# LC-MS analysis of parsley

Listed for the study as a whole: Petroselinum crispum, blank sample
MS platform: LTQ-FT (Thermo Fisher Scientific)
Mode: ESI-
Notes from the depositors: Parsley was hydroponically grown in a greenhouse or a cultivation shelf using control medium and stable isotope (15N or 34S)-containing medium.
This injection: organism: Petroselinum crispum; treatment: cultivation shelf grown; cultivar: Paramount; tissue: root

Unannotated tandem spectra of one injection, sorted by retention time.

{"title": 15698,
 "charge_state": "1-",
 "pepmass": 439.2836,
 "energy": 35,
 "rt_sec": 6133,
 "peakList": [[437.3979, 21], [433.4858, 57], [421.2960, 999], [411.2375, 29], [409.3734, 83], [405.4275, 29], [395.8919, 32], [395.2107, 97], [382.3656, 21], [376.7081, 21], [367.0868, 21], [312.9834, 91], [209.0963, 21]]}

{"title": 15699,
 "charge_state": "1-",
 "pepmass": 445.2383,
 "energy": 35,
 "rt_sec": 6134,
 "peakList": [[442.1697, 102], [439.4157, 82], [429.4093, 229], [427.4810, 366], [413.3490, 120], [412.3611, 92], [407.8507, 412], [401.3781, 433], [400.3172, 271], [389.2149, 136], [388.3299, 71], [381.1425, 999], [370.3487, 97], [353.0147, 105], [336.7318, 87], [331.2679, 82], [289.1633, 122], [255.1848, 91]]}

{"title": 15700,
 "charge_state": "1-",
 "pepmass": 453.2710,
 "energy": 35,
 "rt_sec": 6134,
 "peakList": [[436.0455, 60], [435.0208, 23], [410.4747, 32], [408.3468, 999], [407.4189, 263]]}

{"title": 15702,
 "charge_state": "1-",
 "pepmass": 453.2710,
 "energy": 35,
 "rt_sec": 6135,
 "peakList": [[435.0794, 33], [407.3040, 999]]}

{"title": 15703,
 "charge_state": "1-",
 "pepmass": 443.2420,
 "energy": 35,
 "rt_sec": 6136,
 "peakList": [[439.3809, 140], [437.3948, 208], [425.1905, 711], [407.4543, 999], [401.3049, 82], [399.3194, 659], [398.2895, 113], [397.0572, 82], [388.8799, 158], [387.3440, 644], [384.2671, 93], [367.2461, 110], [357.2700, 124], [353.3297, 334], [312.2934, 109], [293.0247, 134], [260.1898, 93], [213.2058, 81]]}

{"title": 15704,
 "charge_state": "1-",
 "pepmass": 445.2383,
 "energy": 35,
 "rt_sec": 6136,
 "peakList": [[439.3263, 190], [437.2339, 79], [427.3253, 170], [426.3636, 204], [417.4860, 128], [413.2997, 159], [409.2968, 261], [408.4586, 480], [407.3933, 135], [401.1952, 590], [388.2455, 168], [385.1091, 109], [381.1158, 999], [373.4150, 96], [355.2087, 109], [349.2439, 78], [286.3465, 83], [194.8498, 78]]}

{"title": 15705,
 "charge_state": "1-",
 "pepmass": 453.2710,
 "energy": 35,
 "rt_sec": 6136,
 "peakList": [[436.1739, 43], [435.4938, 32], [410.3041, 31], [408.3583, 999], [407.3545, 76]]}

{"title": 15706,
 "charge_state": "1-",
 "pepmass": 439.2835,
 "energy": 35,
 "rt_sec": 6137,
 "peakList": [[435.3703, 45], [432.9686, 34], [430.9550, 37], [423.0695, 26], [422.3134, 61], [421.2839, 999], [395.4175, 140], [392.8856, 21], [379.4449, 71], [371.4436, 22], [366.2972, 42], [351.7152, 43], [349.3904, 27], [313.3341, 34], [291.3507, 35], [186.2144, 24], [165.8232, 23]]}

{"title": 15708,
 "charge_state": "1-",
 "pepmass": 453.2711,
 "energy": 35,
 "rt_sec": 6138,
 "peakList": [[435.2281, 39], [409.2156, 26], [407.3493, 999]]}

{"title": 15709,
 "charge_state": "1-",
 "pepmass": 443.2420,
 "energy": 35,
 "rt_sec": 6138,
 "peakList": [[439.0142, 68], [425.4311, 457], [424.3865, 297], [415.1714, 194], [407.3604, 999], [399.3972, 385], [398.1586, 122], [389.9109, 109], [388.9824, 174], [387.4153, 277], [384.2039, 76], [371.3431, 125], [355.3280, 72], [353.3358, 240], [337.3248, 103], [327.2376, 56], [291.2327, 72], [271.0601, 65]]}

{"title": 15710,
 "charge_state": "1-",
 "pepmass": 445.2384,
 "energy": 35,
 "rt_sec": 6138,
 "peakList": [[429.3592, 87], [427.4214, 275], [426.4127, 222], [413.3383, 204], [409.2947, 333], [408.3618, 275], [407.4395, 182], [402.2715, 108], [401.1815, 296], [400.2631, 292], [388.4201, 107], [383.2771, 126], [381.0187, 999], [372.7061, 98], [360.3073, 63], [355.0987, 90], [272.9555, 92], [235.1887, 70]]}

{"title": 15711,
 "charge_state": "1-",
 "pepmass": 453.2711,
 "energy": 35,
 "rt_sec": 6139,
 "peakList": [[436.2606, 37], [435.2068, 27], [410.2403, 42], [408.3714, 999], [407.4805, 216]]}

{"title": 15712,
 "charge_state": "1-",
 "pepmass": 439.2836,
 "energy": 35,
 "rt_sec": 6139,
 "peakList": [[422.5186, 73], [421.4055, 999], [420.6924, 179], [411.4064, 76], [409.4837, 40], [403.2494, 75], [395.3185, 271], [393.3722, 112], [385.2321, 40], [380.1762, 35], [379.0977, 63], [377.3919, 88], [367.1529, 99], [353.3347, 40], [341.2516, 35], [259.2698, 38], [209.1103, 40], [165.0204, 51]]}

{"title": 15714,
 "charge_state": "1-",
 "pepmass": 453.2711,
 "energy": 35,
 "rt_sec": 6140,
 "peakList": [[435.1670, 38], [409.2646, 26], [407.3503, 999]]}

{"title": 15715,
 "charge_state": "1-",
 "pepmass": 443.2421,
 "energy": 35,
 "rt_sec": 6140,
 "peakList": [[427.2259, 106], [425.4368, 185], [424.4597, 262], [409.3652, 84], [407.4782, 999], [400.3421, 75], [399.4027, 314], [396.9073, 76], [389.3326, 51], [387.4059, 130], [381.3700, 66], [380.4259, 70], [371.3904, 64], [355.1053, 107], [339.2697, 51], [295.3636, 56], [292.9789, 84], [260.2584, 92]]}

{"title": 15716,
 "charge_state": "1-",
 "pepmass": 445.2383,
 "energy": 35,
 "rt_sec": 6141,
 "peakList": [[435.3028, 41], [427.4176, 380], [426.4596, 116], [413.4441, 146], [409.3494, 121], [407.4915, 248], [403.4629, 77], [400.6561, 155], [390.4083, 119], [387.1813, 122], [381.0822, 999], [366.2882, 81], [353.3290, 38], [297.1158, 36], [289.3228, 64], [275.2880, 45], [243.2464, 39], [178.7993, 45]]}

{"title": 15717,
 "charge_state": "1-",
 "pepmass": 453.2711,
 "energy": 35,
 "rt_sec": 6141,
 "peakList": [[435.9541, 49], [410.3941, 28], [408.3653, 999], [407.6663, 119]]}

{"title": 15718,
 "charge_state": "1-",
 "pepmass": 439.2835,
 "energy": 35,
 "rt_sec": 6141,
 "peakList": [[422.3111, 53], [421.3117, 999], [410.7968, 39], [409.3508, 147], [405.3803, 39], [403.2249, 93], [395.3914, 160], [389.3363, 33], [381.4694, 215], [354.9885, 38], [345.7495, 47], [323.1217, 33], [311.1813, 62], [273.1718, 92], [255.2751, 56], [245.2123, 43], [209.0977, 56], [206.1569, 44]]}

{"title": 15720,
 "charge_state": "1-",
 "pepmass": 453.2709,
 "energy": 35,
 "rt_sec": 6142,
 "peakList": [[435.1119, 43], [407.3131, 999]]}

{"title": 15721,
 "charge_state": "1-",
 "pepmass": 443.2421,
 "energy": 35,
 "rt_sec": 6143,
 "peakList": [[437.2445, 184], [427.2169, 80], [425.2806, 425], [415.3307, 77], [407.3403, 899], [399.3728, 999], [398.2749, 544], [389.3494, 332], [387.3848, 650], [377.4483, 93], [357.4287, 90], [355.2970, 107], [353.4271, 285], [267.1324, 123], [259.2234, 88], [226.9620, 129], [219.1724, 93], [217.0922, 83]]}

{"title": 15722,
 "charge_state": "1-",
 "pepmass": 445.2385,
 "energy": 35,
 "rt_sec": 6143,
 "peakList": [[443.1437, 37], [439.3603, 70], [427.3311, 233], [412.9118, 92], [409.3572, 287], [407.1379, 156], [401.4825, 469], [400.4180, 127], [399.0451, 62], [388.4438, 60], [381.1206, 999], [373.2357, 103], [371.3861, 45], [357.3349, 71], [355.4234, 53], [353.2591, 54], [295.3383, 49], [194.8197, 53]]}

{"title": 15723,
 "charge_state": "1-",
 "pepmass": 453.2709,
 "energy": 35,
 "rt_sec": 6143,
 "peakList": [[436.2060, 45], [408.3571, 999], [407.6632, 135]]}

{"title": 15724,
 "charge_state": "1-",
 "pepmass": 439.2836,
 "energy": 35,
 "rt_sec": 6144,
 "peakList": [[436.6615, 28], [422.4764, 29], [421.3507, 999], [411.3435, 23], [397.2682, 33], [395.3317, 157], [381.3240, 71], [379.6669, 31], [377.6928, 53], [375.2865, 21], [359.2143, 65], [291.1504, 50], [285.2408, 27]]}

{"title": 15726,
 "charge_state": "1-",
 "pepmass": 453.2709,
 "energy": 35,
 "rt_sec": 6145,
 "peakList": [[435.0738, 45], [407.3260, 999]]}

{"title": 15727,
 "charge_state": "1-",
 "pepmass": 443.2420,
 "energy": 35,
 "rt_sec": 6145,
 "peakList": [[427.3925, 90], [425.2163, 325], [415.4367, 312], [409.3503, 69], [407.3768, 999], [406.7049, 151], [399.4467, 743], [398.2375, 617], [397.2281, 182], [383.1930, 132], [356.9557, 205], [353.2915, 165], [341.3311, 121], [337.2429, 155], [297.1455, 109], [295.3068, 73], [260.2318, 182], [211.0453, 72]]}

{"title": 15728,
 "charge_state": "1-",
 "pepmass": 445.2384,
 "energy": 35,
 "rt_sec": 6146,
 "peakList": [[439.4387, 80], [427.3925, 342], [426.3652, 83], [413.4573, 363], [409.3979, 400], [408.4477, 241], [407.3994, 354], [405.2456, 78], [401.3563, 567], [400.2644, 127], [399.4306, 84], [388.4659, 115], [387.6819, 76], [381.0951, 999], [355.0767, 201], [342.0468, 86], [329.3083, 75], [193.1805, 93]]}

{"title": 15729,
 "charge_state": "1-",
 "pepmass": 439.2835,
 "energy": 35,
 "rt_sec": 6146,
 "peakList": [[422.0932, 55], [421.3193, 999], [419.2162, 45], [401.1042, 37], [398.1373, 75], [395.4740, 265], [394.4837, 59], [393.2733, 180], [385.6696, 36], [378.9381, 88], [377.3969, 127], [364.9869, 53], [355.3482, 44], [353.6573, 31], [325.0640, 34], [311.2099, 95], [256.9308, 73], [231.1976, 38]]}

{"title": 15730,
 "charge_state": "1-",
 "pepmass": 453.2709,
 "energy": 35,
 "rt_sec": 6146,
 "peakList": [[436.1096, 34], [435.2968, 26], [408.3557, 999], [407.2969, 122]]}

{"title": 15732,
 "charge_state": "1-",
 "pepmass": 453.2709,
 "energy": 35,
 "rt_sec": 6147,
 "peakList": [[435.0242, 48], [407.3232, 999]]}

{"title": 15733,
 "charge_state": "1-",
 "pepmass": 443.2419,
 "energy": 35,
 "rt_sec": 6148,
 "peakList": [[428.4138, 140], [425.4727, 999], [424.4780, 210], [415.3333, 477], [407.4439, 915], [406.4920, 165], [399.2810, 830], [397.4116, 400], [388.3824, 237], [387.3444, 659], [365.1563, 146], [357.2656, 185], [353.2985, 415], [337.2514, 236], [335.0738, 214], [293.0786, 205], [260.8146, 136], [213.1994, 174]]}

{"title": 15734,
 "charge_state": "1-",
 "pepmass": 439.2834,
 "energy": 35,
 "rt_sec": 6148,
 "peakList": [[422.1841, 52], [421.3067, 999], [420.2532, 34], [419.3787, 32], [411.4101, 40], [395.6674, 130], [393.3033, 40], [383.3637, 43], [377.4457, 118], [370.8244, 31], [341.2195, 83], [333.3161, 34], [325.3846, 132], [323.1515, 34], [257.1769, 47], [255.1052, 34], [199.0749, 39], [149.0103, 41]]}

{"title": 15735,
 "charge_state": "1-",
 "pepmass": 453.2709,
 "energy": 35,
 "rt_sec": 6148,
 "peakList": [[436.1199, 51], [408.3358, 999], [407.4237, 136]]}

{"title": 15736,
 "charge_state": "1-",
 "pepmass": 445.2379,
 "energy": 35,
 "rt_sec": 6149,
 "peakList": [[439.3975, 133], [429.4944, 88], [427.2072, 450], [426.1187, 155], [417.3425, 135], [413.3026, 106], [408.4193, 331], [407.4192, 227], [401.3768, 629], [400.3616, 150], [399.4282, 101], [398.1687, 79], [388.4677, 113], [383.3535, 129], [381.1002, 999], [351.1368, 133], [338.9518, 86], [318.1212, 63]]}

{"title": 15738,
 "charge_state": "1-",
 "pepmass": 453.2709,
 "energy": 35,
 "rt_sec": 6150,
 "peakList": [[435.1770, 33], [407.3722, 999]]}

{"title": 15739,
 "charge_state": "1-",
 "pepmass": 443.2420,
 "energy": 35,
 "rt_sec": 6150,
 "peakList": [[438.2563, 137], [437.1180, 117], [429.4294, 249], [425.4644, 814], [424.4884, 282], [409.3643, 278], [407.4165, 999], [399.3947, 671], [398.3694, 285], [396.2293, 97], [389.2596, 147], [387.3363, 699], [381.3651, 97], [363.4444, 243], [353.3427, 374], [292.9266, 125], [271.2508, 136], [253.1950, 110]]}

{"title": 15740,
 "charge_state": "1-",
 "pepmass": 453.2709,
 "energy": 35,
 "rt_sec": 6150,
 "peakList": [[435.9502, 62], [408.4171, 999], [407.3580, 73]]}

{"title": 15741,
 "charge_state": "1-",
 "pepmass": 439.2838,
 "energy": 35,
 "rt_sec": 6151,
 "peakList": [[423.3401, 33], [421.3598, 999], [398.2407, 47], [397.4502, 51], [396.1656, 83], [395.3357, 401], [394.4157, 101], [381.3945, 39], [380.3371, 55], [376.2924, 38], [360.2127, 34], [343.4051, 50], [327.1697, 38], [285.0460, 42], [271.2405, 44], [240.9244, 68], [238.8802, 52], [194.1816, 33]]}

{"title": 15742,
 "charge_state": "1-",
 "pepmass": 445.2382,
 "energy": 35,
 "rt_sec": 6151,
 "peakList": [[428.4478, 53], [427.4408, 188], [426.3345, 60], [417.3312, 125], [409.3784, 95], [408.4689, 138], [407.3929, 96], [399.3521, 119], [388.4248, 85], [387.4252, 62], [382.4543, 63], [380.9849, 999], [359.3291, 99], [357.1325, 52], [353.2086, 61], [315.1504, 53], [293.3286, 61], [268.9933, 58]]}

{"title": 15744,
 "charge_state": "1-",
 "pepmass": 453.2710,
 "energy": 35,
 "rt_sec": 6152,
 "peakList": [[435.0321, 44], [407.3116, 999]]}

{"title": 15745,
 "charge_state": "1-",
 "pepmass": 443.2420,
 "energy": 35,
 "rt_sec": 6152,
 "peakList": [[428.4059, 70], [425.4099, 638], [424.4997, 314], [415.3365, 80], [412.2907, 59], [407.4973, 999], [405.1086, 112], [400.2527, 62], [389.4070, 202], [387.3839, 442], [363.3458, 97], [337.2595, 76], [315.0938, 90], [297.0809, 56], [293.3568, 63], [277.1610, 89], [237.1302, 75], [213.0839, 67]]}

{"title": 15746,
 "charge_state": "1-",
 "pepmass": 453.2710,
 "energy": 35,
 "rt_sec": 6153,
 "peakList": [[435.9886, 67], [408.3488, 999], [407.3598, 179]]}

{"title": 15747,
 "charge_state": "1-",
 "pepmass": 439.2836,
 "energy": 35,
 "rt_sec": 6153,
 "peakList": [[423.7050, 82], [422.3748, 54], [421.3113, 999], [420.4787, 206], [409.4945, 64], [403.3238, 52], [398.4223, 63], [396.4027, 60], [395.7838, 95], [395.1580, 320], [393.4182, 144], [383.3849, 57], [377.2383, 118], [365.4094, 105], [354.1526, 107], [331.1176, 98], [311.2393, 46], [283.0469, 47]]}

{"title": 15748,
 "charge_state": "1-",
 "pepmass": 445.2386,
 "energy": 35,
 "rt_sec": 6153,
 "peakList": [[442.4212, 39], [439.3377, 45], [429.4051, 47], [427.3044, 213], [417.2924, 104], [413.2134, 129], [409.4195, 275], [408.1777, 428], [407.3196, 156], [403.1971, 51], [401.3951, 651], [399.0143, 49], [391.2903, 48], [382.9535, 63], [381.0111, 999], [305.3267, 45], [277.1526, 54], [218.9238, 40]]}

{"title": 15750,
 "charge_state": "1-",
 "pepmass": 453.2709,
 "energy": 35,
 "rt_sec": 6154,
 "peakList": [[435.0802, 46], [407.3184, 999]]}

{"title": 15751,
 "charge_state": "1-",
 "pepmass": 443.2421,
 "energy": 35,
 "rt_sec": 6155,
 "peakList": [[439.2473, 46], [437.0289, 87], [425.3886, 224], [424.6975, 132], [415.3593, 50], [407.3298, 999], [399.4037, 410], [387.4302, 458], [381.4211, 118], [355.2050, 49], [353.3776, 102], [340.3970, 65], [337.2499, 74], [321.3121, 70], [293.1495, 157], [272.7918, 45], [259.1811, 48], [178.8689, 54]]}

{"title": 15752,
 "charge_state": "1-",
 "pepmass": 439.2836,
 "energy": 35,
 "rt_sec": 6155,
 "peakList": [[422.3981, 122], [421.4117, 999], [420.7850, 102], [411.4979, 118], [404.4070, 55], [402.3521, 54], [395.4060, 223], [393.2207, 83], [384.1847, 47], [379.1395, 90], [371.2706, 81], [349.2945, 51], [327.3803, 90], [324.9999, 87], [299.1080, 53], [285.0526, 48], [284.2094, 49], [209.0057, 60]]}

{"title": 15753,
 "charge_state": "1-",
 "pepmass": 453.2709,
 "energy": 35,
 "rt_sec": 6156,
 "peakList": [[436.1521, 28], [435.5264, 22], [408.2849, 999]]}

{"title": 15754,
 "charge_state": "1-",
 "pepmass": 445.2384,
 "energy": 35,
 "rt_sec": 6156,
 "peakList": [[427.3091, 305], [426.4209, 105], [413.2736, 72], [409.4348, 208], [403.3662, 70], [401.4310, 371], [400.4047, 230], [399.4373, 186], [391.4221, 114], [389.3162, 154], [383.6891, 79], [383.0571, 95], [382.4076, 156], [381.1033, 999], [357.4100, 140], [355.3853, 54], [347.3593, 70], [323.1854, 65]]}

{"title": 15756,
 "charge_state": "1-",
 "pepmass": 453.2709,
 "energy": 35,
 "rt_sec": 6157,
 "peakList": [[435.0638, 38], [407.3624, 999]]}

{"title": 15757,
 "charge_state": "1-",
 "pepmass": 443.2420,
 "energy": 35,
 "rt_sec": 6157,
 "peakList": [[425.6571, 165], [424.9315, 127], [424.1328, 82], [407.3405, 999], [405.3556, 44], [399.4781, 212], [389.4337, 219], [385.2159, 38], [382.9733, 52], [381.3759, 93], [353.4179, 110], [339.6912, 57], [329.1359, 61], [324.1411, 39], [267.1386, 63], [261.2454, 36], [243.2486, 48], [215.0232, 34]]}

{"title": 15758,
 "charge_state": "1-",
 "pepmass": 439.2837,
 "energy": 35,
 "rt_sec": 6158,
 "peakList": [[435.4237, 64], [422.4314, 130], [421.4006, 999], [420.4793, 108], [418.3227, 94], [409.8849, 65], [405.4856, 52], [395.2056, 650], [379.2187, 70], [377.4218, 182], [341.0856, 93], [336.8905, 95], [327.3274, 220], [295.1950, 73], [285.2940, 71], [255.1622, 50], [223.0585, 56], [213.1756, 51]]}

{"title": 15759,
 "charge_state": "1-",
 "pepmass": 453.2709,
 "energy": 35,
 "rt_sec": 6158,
 "peakList": [[436.2872, 44], [408.3612, 999], [407.4129, 75]]}

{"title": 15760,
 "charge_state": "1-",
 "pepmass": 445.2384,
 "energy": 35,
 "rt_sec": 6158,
 "peakList": [[427.0442, 432], [416.4699, 88], [413.4716, 109], [407.4425, 169], [400.4507, 183], [399.2449, 145], [389.3545, 54], [388.3477, 121], [383.4385, 136], [381.0879, 999], [373.1679, 52], [359.7172, 61], [340.1360, 45], [335.3231, 50], [329.1365, 52], [257.9366, 91], [188.0771, 51], [169.1921, 49]]}

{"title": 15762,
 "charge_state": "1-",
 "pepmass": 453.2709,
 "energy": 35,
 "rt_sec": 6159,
 "peakList": [[435.0193, 43], [407.3353, 999]]}

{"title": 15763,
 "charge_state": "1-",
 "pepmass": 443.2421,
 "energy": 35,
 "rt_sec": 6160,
 "peakList": [[425.4148, 236], [424.3747, 183], [415.3915, 77], [407.3054, 999], [401.3139, 55], [399.3128, 438], [398.3053, 220], [389.2773, 167], [387.4521, 220], [381.3462, 225], [371.3658, 212], [355.3581, 83], [353.1993, 201], [351.1584, 56], [342.2306, 59], [337.2258, 60], [313.2481, 59], [248.9994, 73]]}

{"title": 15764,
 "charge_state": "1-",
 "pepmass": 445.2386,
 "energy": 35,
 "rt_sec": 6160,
 "peakList": [[427.4782, 170], [426.3746, 115], [417.3955, 63], [413.1797, 92], [409.4253, 289], [408.6853, 112], [407.4705, 375], [401.2918, 495], [399.3011, 60], [389.2878, 129], [385.1864, 58], [383.3297, 160], [381.0647, 999], [357.1166, 100], [347.3010, 108], [336.8923, 62], [335.3533, 65], [327.1031, 135]]}

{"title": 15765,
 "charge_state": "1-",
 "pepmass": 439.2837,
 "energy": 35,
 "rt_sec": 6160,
 "peakList": [[424.2538, 122], [422.3924, 59], [421.2852, 999], [420.4836, 107], [409.4333, 102], [403.4903, 62], [395.3410, 415], [392.7752, 59], [385.3482, 102], [383.3922, 130], [381.6552, 105], [377.7401, 57], [375.2805, 62], [367.3263, 164], [347.3133, 87], [327.2693, 358], [326.3694, 91], [284.9503, 107]]}

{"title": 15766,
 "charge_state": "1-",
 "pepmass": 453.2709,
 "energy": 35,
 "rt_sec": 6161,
 "peakList": [[436.3994, 26], [435.4471, 41], [408.3607, 999], [407.5017, 265]]}

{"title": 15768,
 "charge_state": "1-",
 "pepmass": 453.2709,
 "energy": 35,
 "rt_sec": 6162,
 "peakList": [[435.2458, 38], [407.3556, 999]]}

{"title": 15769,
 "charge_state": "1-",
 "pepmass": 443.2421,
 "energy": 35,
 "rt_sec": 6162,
 "peakList": [[436.9913, 62], [427.8776, 66], [425.4917, 240], [424.4244, 90], [415.6602, 70], [407.4552, 999], [405.4004, 51], [399.4604, 405], [398.4639, 118], [396.7217, 52], [389.3550, 78], [387.4135, 182], [381.3419, 53], [380.3796, 55], [371.2493, 169], [353.2638, 155], [337.3375, 126], [289.3115, 58]]}
